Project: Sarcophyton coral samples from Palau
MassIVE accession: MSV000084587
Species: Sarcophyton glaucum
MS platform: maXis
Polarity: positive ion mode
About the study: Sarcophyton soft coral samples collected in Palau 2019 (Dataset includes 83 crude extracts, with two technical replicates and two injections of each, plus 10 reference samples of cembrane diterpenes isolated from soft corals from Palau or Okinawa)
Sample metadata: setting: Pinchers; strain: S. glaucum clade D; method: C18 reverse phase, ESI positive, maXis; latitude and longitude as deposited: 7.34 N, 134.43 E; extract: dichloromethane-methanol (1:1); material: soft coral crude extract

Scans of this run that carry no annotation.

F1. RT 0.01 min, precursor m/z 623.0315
DOMINANT: 477.9853 540.0046 558.0146 623.0320
INTERMEDIATE: 331.9448 351.9529 393.9636 413.9717 415.9668 455.9827 457.9795 475.9907 541.0056
MINOR: 269.9246 287.9360 289.9322 353.9474 373.9568

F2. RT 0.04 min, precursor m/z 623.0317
DOMINANT: 477.9862 540.0040 558.0146 623.0318
INTERMEDIATE: 289.9317 331.9458 351.9520 393.9635 413.9707 415.9671 455.9827 457.9781 475.9904 541.0079
MINOR: 269.9257 290.9152 353.9476 373.9561 478.9836

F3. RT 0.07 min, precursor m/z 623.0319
DOMINANT: 477.9850 540.0040 558.0146 623.0317
INTERMEDIATE: 289.9321 331.9447 351.9526 393.9642 413.9712 415.9671 455.9834 457.9786 475.9895 541.0063
MINOR: 269.9260 290.9158 329.9480 353.9473 559.0189

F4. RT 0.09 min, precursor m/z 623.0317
DOMINANT: 477.9859 540.0042 558.0156 623.0319
INTERMEDIATE: 289.9317 331.9459 351.9522 393.9635 413.9709 415.9658 455.9833 457.9784 475.9890 541.0062
MINOR: 269.9247 290.9164 329.9484 353.9478 373.9557 395.9618 478.9841 559.0191

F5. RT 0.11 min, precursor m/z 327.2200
DOMINANT: 327.2193
INTERMEDIATE: 107.0610 119.0582 131.0618 133.0778 135.0937 143.0629 145.0771 147.0954 157.0778 159.0975 161.1115 173.1096 244.9060 262.9165 325.2031
MINOR: 106.0464 116.9513 121.0755 161.0761 171.0923 189.1469 199.1311

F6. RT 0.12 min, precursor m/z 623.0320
DOMINANT: 477.9852 540.0046 558.0145 623.0319
INTERMEDIATE: 289.9330 331.9441 351.9518 393.9644 413.9713 415.9666 455.9827 475.9888 541.0062
MINOR: 269.9251 329.9488 457.9790

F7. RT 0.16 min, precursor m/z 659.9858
DOMINANT: 339.1831 341.1990 343.2167 355.1799
INTERMEDIATE: 327.2204 340.1869 342.1992 344.2183 345.2321 355.2159 356.1840 357.1929
MINOR: 325.2042 337.1663 338.1682 351.1712 353.1604 353.1949 354.1618 357.1513 358.1917 359.1794 359.2418 401.8429 602.0129 622.0170

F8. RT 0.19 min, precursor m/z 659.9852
DOMINANT: 339.1852 341.1997 343.2158 355.1797
INTERMEDIATE: 327.2222 328.2274 340.1867 342.2048 344.2181 345.2209 356.1793 357.1966
MINOR: 123.0918 224.9216 325.2035 329.1653 337.1695 338.1684 346.2335 353.1591 353.2045 358.2057 359.2065 359.2471 361.2238 469.9997 520.8806 602.0045 622.0239

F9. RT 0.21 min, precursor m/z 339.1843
DOMINANT: 182.9444 200.9564 218.9679 219.9690 220.9666
INTERMEDIATE: 108.9370 138.9502 144.9619 154.9461 162.9736 172.9592 183.9453 184.9424 190.9709 191.9721 192.9685 201.9576 202.9540
MINOR: 126.9495 139.9512 155.9471 156.9445 163.9744 164.9724 180.9866 203.9541 221.9669 241.9845 296.9321 332.9532

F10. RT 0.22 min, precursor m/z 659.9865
DOMINANT: 182.9434 200.9563 218.9688 219.9684 296.9330 297.9360 314.9413 332.9547 333.9557 334.9543 400.8882 402.8859 402.9290 410.9190 411.9182 412.9179 413.9153 414.9159 418.8972 420.8977 428.9278 429.9280 430.9250 436.9090 438.9066 446.9383 447.9402 448.9383 514.8716 524.8994 525.9016 526.9000 527.8970
INTERMEDIATE: 220.9661 298.9334 419.8999

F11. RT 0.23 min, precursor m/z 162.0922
DOMINANT: 162.0922
INTERMEDIATE: 102.0647
MINOR: 58.0338 60.0503 60.9966 85.0002 88.0474 103.0133 103.0685 114.0665 115.0400 116.0828 128.0839 130.0623 137.9760 146.0611 160.0766

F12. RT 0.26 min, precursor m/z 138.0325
DOMINANT: 92.0218 94.0378 138.0327
INTERMEDIATE: 78.0047 79.0124 93.0295 95.0413 96.0172 107.0473 110.0346
MINOR: 58.9218 65.0073 80.0201 88.9086 106.0378 106.9221 108.0525 117.9647 120.0198 120.0577 125.0236 135.9798 136.0171

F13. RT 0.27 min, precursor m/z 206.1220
DOMINANT: 87.0162 88.0245 115.0131 147.0429 206.1228
INTERMEDIATE: 74.9016 82.0372 82.9842 83.9839 84.9994 88.9948 89.0298 99.0657 116.0181 119.0467 128.0457 138.0379 141.0780 146.0383 146.0976 165.9814 170.0628 183.9932 195.0199 204.1186
MINOR: 73.9942 94.0371 100.0516 104.9801 117.9643 127.9936 132.0502 134.0225 146.0621 164.0528 174.0890

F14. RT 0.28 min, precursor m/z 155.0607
DOMINANT: 109.0504 110.0579 155.0607
INTERMEDIATE: 95.0331 111.0643 137.0484
MINOR: 68.0188

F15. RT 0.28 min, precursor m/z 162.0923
DOMINANT: 162.0925
INTERMEDIATE: 102.0650
MINOR: 58.0336 59.0368 60.0480 60.9193 60.9990 70.0298 70.9838 75.0149 81.9844 84.9997 85.0602 86.0310 86.0693 86.9651 88.0130 96.0517 101.0325 102.8766 103.0118 103.0697 115.0358 116.0819 118.9806 119.9632 120.0555 123.9209 125.0243 130.0618 137.9736 139.8845 140.9456 144.0614 146.0585 160.0773

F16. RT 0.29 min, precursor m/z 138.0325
DOMINANT: 92.0220 94.0377 138.0325
INTERMEDIATE: 65.0059 78.0043 79.0120 93.0291 95.0418 96.0180 107.0471 110.0345
MINOR: 66.0139 67.0104 80.0182 94.0121 95.0201 99.9525 101.9943 106.0378 108.0494 110.0107 111.0392 117.9670 119.0114 120.0209 122.0336 125.0227 136.0156

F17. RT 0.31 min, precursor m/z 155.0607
DOMINANT: 109.0503 110.0579 155.0608
INTERMEDIATE: 95.0328 111.0627 137.0482
MINOR: 68.0182

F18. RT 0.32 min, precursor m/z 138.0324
DOMINANT: 92.0217 94.0375 138.0323
INTERMEDIATE: 78.0036 79.0106 93.0302 96.0168 107.0479 110.0346
MINOR: 65.0073 66.0025 95.0416 106.0434 111.0438 119.0097 125.0215 126.0258 136.0169

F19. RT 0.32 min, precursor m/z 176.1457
DOMINANT: 142.0643 144.0589 174.0924
INTERMEDIATE: 82.0365 83.0434 92.8721 98.0686 105.0427 114.0652 127.0386 128.0838 135.0698 143.0503 145.0613 146.0724 159.0648
MINOR: 74.9033 84.0529 88.0457 96.0536 99.0688 106.0401 116.0255 116.0421 117.0338 117.0443 123.0670 128.0257 128.0441 131.0452 132.0550 133.9015 134.0400 151.9156 158.0564 160.0904

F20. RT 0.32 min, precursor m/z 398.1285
DOMINANT: 162.0347 164.0506
INTERMEDIATE: 118.0408 146.0387 163.0392 165.0547 176.0527 177.0601 190.0340 316.2000 325.1087 381.1008
MINOR: 102.0662 135.0198 148.0292 166.0573 172.0211 175.0224 207.0613 214.0352 230.0542 326.1104 353.1062 370.1354 398.1290

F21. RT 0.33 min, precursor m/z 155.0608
DOMINANT: 109.0505 110.0582 155.0608
INTERMEDIATE: 95.0332 111.0644 137.0485
MINOR: 68.0184

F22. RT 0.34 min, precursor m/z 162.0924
DOMINANT: 162.0921
INTERMEDIATE: 102.0652 143.0515 144.0591
MINOR: 60.0519 60.9217 82.9847 84.9986 103.0118 103.0267 116.0821 117.0474 119.0629 128.0839 130.0643 160.0769

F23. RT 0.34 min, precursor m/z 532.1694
DOMINANT: 162.0347 164.0505 176.0519 325.1086 381.1012
INTERMEDIATE: 146.0388 148.0307 165.0542 172.0200 175.0201 177.0590 190.0327 326.1129 341.1033 352.0711 353.1060 382.1036 532.1713
MINOR: 118.0393 135.0208 147.0236 152.0499 163.0419 178.0288 178.0641 217.0449 219.0597 296.0806 324.0796 339.0859 354.1055 383.1056 504.1734

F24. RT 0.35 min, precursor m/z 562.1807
DOMINANT: 162.0350 164.0505 176.0515 177.0590 325.1085 381.1005 382.1044
INTERMEDIATE: 175.0198 190.0325 194.0631 326.1115 339.0865 352.0727 353.1053 380.1179 383.1119 562.1786
MINOR: 123.0193 147.0231 148.0302 153.0327 163.0388 165.0536 172.0189 178.0661 182.0632 189.0478 204.0484 217.0466 219.0605 296.0800 335.0925 337.1111 354.1072 371.1153 530.1523

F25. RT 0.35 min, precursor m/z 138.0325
DOMINANT: 92.0222 94.0372 138.0327
INTERMEDIATE: 65.0058 78.0039 93.0291 110.0330
MINOR: 67.0236 95.0416 96.0179 107.0485 111.0400 120.0542 121.0616

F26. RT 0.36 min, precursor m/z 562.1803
DOMINANT: 162.0349 164.0506 176.0509 325.1096 353.1036 381.1016
INTERMEDIATE: 165.0520 175.0215 177.0591 190.0302 194.0632 326.1109 352.0732 354.1082 380.1162 382.1046 562.1843
MINOR: 123.0182 134.0383 148.0272 151.0194 153.0347 163.0386 172.0213 176.0258 178.0649 204.0166 217.0430 219.0596 339.0888 340.0953 363.0910 371.1161 383.1068 530.1501

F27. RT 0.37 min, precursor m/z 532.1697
DOMINANT: 162.0351 164.0504 176.0516 325.1101 381.1012
INTERMEDIATE: 146.0390 165.0546 177.0585 190.0309 326.1134 339.0903 341.1050 352.0758 353.1033 382.1055 532.1678
MINOR: 135.0201 147.0217 148.0298 163.0387 172.0197 175.0195 178.0624 219.0622 324.0724 337.1064 343.1168 354.1083 383.1072

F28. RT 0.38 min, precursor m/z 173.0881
DOMINANT: 144.0590
INTERMEDIATE: 83.0443 90.8753 98.0701 103.0268 114.0660 115.0288 127.0365 128.0255 130.0414 131.9049 142.0644 143.0503 145.0628 158.0616
MINOR: 82.0390 92.8736 104.0350 108.8889 110.0430 115.0708 117.0424 118.0370 121.0064 121.9951 126.0310 131.0449 131.9803 155.0396 156.0640 157.0528 159.0645

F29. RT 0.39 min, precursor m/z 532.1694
DOMINANT: 162.0348 164.0506 381.1012
INTERMEDIATE: 146.0385 165.0538 176.0516 177.0581 190.0317 325.1082 326.1106 341.1037 352.0731 353.1039 382.1040 532.1686
MINOR: 118.0410 148.0292 163.0390 172.0213 175.0202 178.0640 217.0442 219.0602

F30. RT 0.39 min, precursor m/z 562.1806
DOMINANT: 162.0347 164.0505 176.0512 325.1091 381.1011 382.1043
INTERMEDIATE: 165.0543 177.0586 190.0316 326.1104 339.0921 352.0756 353.1039 354.1088 380.1185
MINOR: 123.0188 153.0358 163.0400 165.0331 172.0210 175.0202 178.0616 194.0650 217.0454 219.0606 229.0473 296.0828 371.1150 383.1103 562.1816

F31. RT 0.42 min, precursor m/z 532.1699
DOMINANT: 162.0347 164.0507 381.1010
INTERMEDIATE: 146.0382 165.0537 176.0518 177.0588 190.0323 325.1086 352.0732 353.1053 382.1035 532.1705
MINOR: 118.0400 147.0222 148.0291 163.0395 172.0204 175.0196 217.0452 219.0599 326.1122 341.1030 354.1076

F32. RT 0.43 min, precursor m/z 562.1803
DOMINANT: 164.0512 176.0510 325.1099 381.0994
INTERMEDIATE: 123.0185 147.0253 162.0338 163.0408 165.0545 172.0187 177.0594 178.0712 190.0336 194.0632 219.0582 326.1116 339.0819 352.0721 353.1034 354.1109 371.1203 380.1208 382.1062 383.1068 562.1753
MINOR: 150.0340 153.0336 160.0135 244.0734 367.0813 396.1154 473.1294 530.1522 534.1546

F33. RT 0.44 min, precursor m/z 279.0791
DOMINANT: 92.0219 108.0186 124.0631 155.9907 186.0153 204.0270
INTERMEDIATE: 95.0332 122.0470 125.0653 213.0975 279.0783
MINOR: 65.0075 93.0266 107.0344 109.0219 110.0344 123.0556 125.0484 156.9943 187.0175 188.0129 205.0298 206.0242 214.0997

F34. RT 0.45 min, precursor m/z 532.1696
DOMINANT: 162.0342 164.0507 381.1003
INTERMEDIATE: 146.0374 165.0536 176.0522 177.0577 190.0327 325.1081 352.0722 353.1048 382.1028 532.1674
MINOR: 118.0401 135.0224 148.0286 163.0390 172.0202 175.0194 178.0660 217.0442 219.0611 326.1118 341.1045 354.1078

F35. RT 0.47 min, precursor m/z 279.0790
DOMINANT: 92.0218 108.0187 124.0632 155.9907 186.0151 204.0273
INTERMEDIATE: 95.0329 122.0475 125.0660 213.0967 279.0785
MINOR: 65.0076 80.0199 93.0274 109.0220 110.0341 123.0546 156.9927 157.9839 205.0313

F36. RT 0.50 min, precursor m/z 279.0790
DOMINANT: 108.0178 124.0633 155.9902 186.0128 204.0286
INTERMEDIATE: 81.0156 84.9314 91.0271 92.0216 95.0345 105.0422 122.0458 123.0548 125.0647 132.0206 135.0204 149.0293 160.0164 164.0515 213.0986 279.0810
MINOR: 65.0091 174.9568 176.0553 191.0688 212.9289

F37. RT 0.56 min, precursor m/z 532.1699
DOMINANT: 164.0510
INTERMEDIATE: 146.0387 162.0349 165.0538 176.0519 177.0576 190.0321 325.1091 341.1059 353.1066 381.1022 532.1696
MINOR: 118.0403 135.0213 137.0356 163.0381 172.0195 219.0614 231.0614 296.0840 326.1110 339.0863 340.0927 352.0748 382.1013 383.1061

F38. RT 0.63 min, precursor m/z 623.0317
DOMINANT: 477.9868 540.0043 558.0150 623.0320
INTERMEDIATE: 289.9323 331.9457 351.9525 393.9645 413.9712 415.9677 455.9834 457.9776 475.9909 541.0068
MINOR: 269.9224 353.9480 373.9576 395.9599 478.9867

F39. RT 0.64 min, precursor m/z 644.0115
DOMINANT: 325.2059 327.2194 328.2241 339.1839 341.2005 644.0117
INTERMEDIATE: 340.1889 342.2013 343.2170 344.2209 419.2462 602.0262
MINOR: 326.2059 329.2382 337.1662 338.1751 340.1490 359.2120 408.0900 622.0410

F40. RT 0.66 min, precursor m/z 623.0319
DOMINANT: 477.9853 540.0037 558.0146 623.0322
INTERMEDIATE: 289.9319 331.9445 351.9520 393.9637 413.9709 415.9671 455.9824 475.9894 541.0078
MINOR: 290.9164 291.9284 353.9471 457.9786
